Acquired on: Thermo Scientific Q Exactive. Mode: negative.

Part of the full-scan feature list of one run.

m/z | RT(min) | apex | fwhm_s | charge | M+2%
143.991 | 3.51 | 1.5e5 | 15 | - | -
283.114 | 3.51 | 5.9e4 | 17 | - | -
197.097 | 3.51 | 3.8e4 | 47 | - | -
215.015 | 3.51 | 3.7e4 | 30 | - | -
157.053 | 3.52 | 2.0e5 | 5 | - | -
234.981 | 3.52 | 8.0e4 | 212 | - | -
94.951 | 3.52 | 5.7e4 | 17 | - | -
120.045 | 3.53 | 8.2e4 | 19 | - | -
280.236 | 3.54 | 5.5e4 | 19 | - | -
87.003 | 3.54 | 3.7e4 | 12 | - | -
164.035 | 3.55 | 3.1e5 | 15 | - | -
92.051 | 3.55 | 1.5e5 | 12 | - | -
414.302 | 3.55 | 9.4e4 | 14 | 1 | -
316.880 | 3.55 | 4.2e4 | 31 | - | -
144.101 | 3.56 | 1.8e5 | 19 | - | -
146.061 | 3.56 | 1.1e5 | 19 | - | -
270.252 | 3.57 | 7.3e4 | 39 | - | -
182.989 | 3.57 | 4.3e4 | 82 | - | -
425.364 | 3.57 | 3.8e4 | 36 | - | -
249.150 | 3.57 | 3.6e4 | 17 | - | -
267.233 | 3.59 | 1.6e5 | 44 | - | -
315.254 | 3.59 | 9.1e4 | 15 | - | -
169.041 | 3.59 | 7.0e4 | 38 | - | -
137.987 | 3.59 | 6.2e4 | 31 | - | -
239.202 | 3.61 | 1.1e5 | 34 | 1 | -
139.077 | 3.61 | 4.0e4 | 46 | - | -
106.041 | 3.62 | 3.5e5 | 10 | - | -
257.240 | 3.62 | 1.5e5 | 10 | - | -
236.106 | 3.62 | 8.9e4 | 15 | - | -
314.130 | 3.62 | 6.9e4 | 20 | - | -
264.009 | 3.63 | 1.7e5 | 14 | 1 | -
255.104 | 3.63 | 1.3e5 | 3 | 1 | -
242.221 | 3.63 | 1.2e5 | 35 | - | -
144.101 | 3.63 | 8.7e4 | 3 | - | -
74.024 | 3.63 | 5.3e4 | 32 | - | -
397.333 | 3.63 | 4.7e4 | 15 | - | -
159.129 | 3.63 | 4.1e4 | 4 | - | -
221.155 | 3.64 | 7.3e4 | 19 | - | -
72.009 | 3.64 | 5.9e4 | 90 | - | -
369.301 | 3.64 | 3.8e4 | 30 | - | -
